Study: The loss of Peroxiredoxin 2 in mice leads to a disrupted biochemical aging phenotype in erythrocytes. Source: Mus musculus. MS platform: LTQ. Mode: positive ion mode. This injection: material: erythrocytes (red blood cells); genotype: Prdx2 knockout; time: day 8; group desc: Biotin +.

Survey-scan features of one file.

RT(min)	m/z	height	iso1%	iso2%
4.84	767.5	6.0e4	-	-
4.84	554.3	3.9e4	-	-
4.84	971.7	3.6e4	-	-
4.84	282.2	3.1e4	-	-
4.84	785.5	2.3e4	-	-
4.84	548.2	2.2e4	-	-
4.84	408.7	1.7e4	-	-
4.84	451.2	1.4e4	-	-
4.84	962.2	1.0e4	-	-
4.85	757.8	7.9e4	-	-
4.85	559.7	7.2e4	-	-
4.85	634.2	7.1e4	-	-
4.85	651.7	6.7e4	-	-
4.85	566.5	6.3e4	-	-
4.85	777.7	6.2e4	-	-
4.85	774.0	5.5e4	-	-
4.85	663.2	5.1e4	-	-
4.85	786.5	4.2e4	-	-
4.85	795.1	4.0e4	-	-
4.85	799.7	3.0e4	-	-
4.85	526.1	3.0e4	-	-
4.85	538.6	1.0e4	-	-
4.86	815.5	8.5e4	-	-
4.86	578.3	7.7e4	-	-
4.86	672.8	6.9e4	-	-
4.86	588.7	6.7e4	-	-
4.86	805.3	6.1e4	-	-
4.86	565.8	6.0e4	-	-
4.86	819.9	4.8e4	-	-
4.86	810.2	2.4e4	-	-
4.86	965.7	2.1e4	-	-
4.86	701.2	8.5e4	-	-
4.86	676.8	8.3e4	55	-
4.86	825.0	6.9e4	-	-
4.86	591.4	6.8e4	-	-
4.86	658.3	6.6e4	-	-
4.86	603.7	5.0e4	-	-
4.86	833.9	4.8e4	-	-
4.86	691.8	4.8e4	-	-
4.86	410.8	4.5e4	-	-
4.86	809.6	4.4e4	-	-
4.86	834.8	4.3e4	-	-
4.86	837.5	3.9e4	-	-
4.86	506.4	2.5e4	-	-
4.87	612.7	6.4e4	-	-
4.87	712.7	6.0e4	-	-
4.87	603.4	5.8e4	-	-
4.87	841.9	5.7e4	-	-
4.87	590.0	5.6e4	-	-
4.87	708.0	4.8e4	-	-
4.87	713.5	4.7e4	-	-
4.87	720.7	4.3e4	-	-
4.87	804.4	3.6e4	-	-
4.87	459.4	3.6e4	-	-
4.87	715.4	3.2e4	-	-
4.87	730.6	2.2e4	-	-
4.87	528.5	1.9e4	-	-
4.87	839.2	1.9e4	-	-
4.87	342.4	1.5e4	-	-
4.88	619.1	6.7e4	-	-
4.88	613.9	4.2e4	47	-
4.88	609.7	4.0e4	-	-
4.88	744.8	4.0e4	-	-
4.88	615.2	3.4e4	-	-
4.88	622.6	3.1e4	-	-
4.88	875.9	2.4e4	-	-
4.88	649.2	1.9e4	-	-
4.88	138.2	1.5e4	-	-
4.89	662.4	4.0e4	-	-
4.89	561.5	2.5e4	-	-
4.89	564.4	1.7e4	-	-
4.89	501.5	1.1e4	-	-
4.90	278.1	4.7e4	-	-
4.90	306.5	1.4e4	-	-
4.90	791.8	1.2e4	-	-
4.90	154.2	1.2e4	-	-
4.91	404.1	5.7e4	-	-
4.91	826.5	5.2e4	-	-
4.91	410.3	4.6e4	-	-
4.91	343.3	3.7e4	-	-
4.91	416.3	2.4e4	-	-
4.91	824.5	1.9e4	-	-
4.91	814.3	1.5e4	-	-
4.91	624.9	1.4e4	-	-
4.91	693.3	1.4e4	-	-
4.91	835.5	1.4e4	-	-
4.91	522.8	1.3e4	-	-
4.91	365.5	1.2e4	-	-
4.91	463.4	1.2e4	-	-
4.91	477.4	1.2e4	-	-
4.91	664.1	1.1e4	-	-
4.91	435.4	1.1e4	-	-
4.92	255.2	5.0e4	-	-
4.92	250.2	3.2e4	-	-
4.92	371.1	1.8e4	-	-
4.92	488.2	1.3e4	-	-
4.92	726.8	1.0e4	-	-
4.92	201.0	8.0e4	-	-
4.92	526.2	2.1e4	42	-
4.92	641.4	1.8e4	-	-
4.92	632.9	1.3e4	-	-
4.92	126.2	1.2e4	-	-
4.92	706.9	1.2e4	-	-
4.92	474.2	1.0e4	-	-
4.93	262.0	4.0e4	-	-
4.93	267.2	3.7e4	-	-
4.93	510.0	2.1e4	-	-
4.93	303.3	1.9e4	-	-
4.93	376.2	1.7e4	-	-
4.93	624.1	1.3e4	-	-
4.93	619.5	1.3e4	-	-
4.93	680.4	1.0e4	-	-
4.94	498.2	6.1e4	41	-
4.94	810.6	4.0e4	-	-
4.94	678.6	3.1e4	-	-
4.94	690.1	1.7e4	-	-
4.94	642.4	1.3e4	-	-
4.94	647.1	1.2e4	-	-
4.94	511.3	1.2e4	-	-
4.94	542.2	8.5e4	-	-
4.94	503.4	6.6e4	23	-
4.94	288.2	6.5e4	-	-
4.94	209.1	6.3e4	-	-
4.94	332.1	5.1e4	-	-
4.94	333.1	3.5e4	-	-
4.94	691.9	1.9e4	-	-
4.94	631.2	1.9e4	-	-
4.94	544.3	1.3e4	-	-
4.94	804.9	1.1e4	-	-
4.95	377.3	7.2e4	-	-
4.95	356.1	7.2e4	-	-
4.95	591.4	6.2e4	37	-
4.95	586.3	5.4e4	-	-
4.95	402.2	4.6e4	-	-
4.95	403.1	3.8e4	-	-
4.95	635.4	3.4e4	-	-
4.95	630.3	2.8e4	-	-
4.95	423.2	2.8e4	-	-
4.95	405.1	2.3e4	-	-
4.95	386.3	1.9e4	-	-
4.95	525.0	1.7e4	-	-
4.95	502.2	1.6e4	-	-
4.95	312.2	1.6e4	-	-
4.95	834.3	1.4e4	-	-
4.95	948.1	1.4e4	-	-
4.95	569.0	1.2e4	-	-
4.95	857.1	1.0e4	-	-
4.95	142.2	9.8e3	-	-
4.95	578.6	9.6e3	-	-
4.96	518.2	5.3e4	30	-
4.96	412.5	2.3e4	-	-
4.96	444.2	2.2e4	-	-
4.96	546.7	9.6e3	-	-
4.96	129.1	6.0e4	-	-
4.96	473.3	1.4e4	-	-
4.96	634.5	1.4e4	-	-
4.96	507.7	1.0e4	-	-
4.97	345.0	7.6e4	-	-
4.97	330.1	5.6e4	-	-
4.97	352.3	5.4e4	-	-
4.97	351.2	3.9e4	-	-
4.97	389.1	3.6e4	-	-
4.97	353.2	3.0e4	-	-
4.97	113.2	2.0e4	-	-
4.97	738.5	1.3e4	-	-
4.97	746.3	1.0e4	-	-
4.98	658.4	1.1e4	-	-
4.98	370.5	1.0e4	-	-
4.99	805.4	2.0e4	-	-
4.99	829.6	1.8e4	-	-
4.99	810.2	1.5e4	-	-
4.99	483.4	1.4e4	-	-
4.99	107.1	1.3e4	-	-
4.99	637.5	1.2e4	-	-
4.99	364.3	1.0e4	-	-
4.99	576.2	3.3e4	58	-
4.99	362.1	1.9e4	-	-
4.99	522.4	1.6e4	-	-
4.99	146.2	1.5e4	-	-
4.99	506.4	1.5e4	-	-
4.99	471.3	1.0e4	-	-
4.99	728.5	1.0e4	-	-
4.99	486.3	9.6e3	-	-
5.00	524.2	2.3e4	-	-
5.00	478.4	1.7e4	-	-
5.00	500.4	1.6e4	-	-
5.00	521.4	1.5e4	-	-
5.00	678.3	1.2e4	-	-
5.00	839.4	1.1e4	-	-
5.00	496.3	1.1e4	-	-
5.01	311.2	7.3e4	-	-
5.01	328.2	4.5e4	-	-
5.01	676.4	2.3e4	-	-
5.01	505.4	2.1e4	-	-
5.01	523.1	1.8e4	-	-
5.01	413.4	1.7e4	-	-
5.01	567.2	1.3e4	-	-
5.01	530.5	1.1e4	-	-
5.01	411.1	8.1e4	-	-
5.01	465.0	4.7e4	-	-
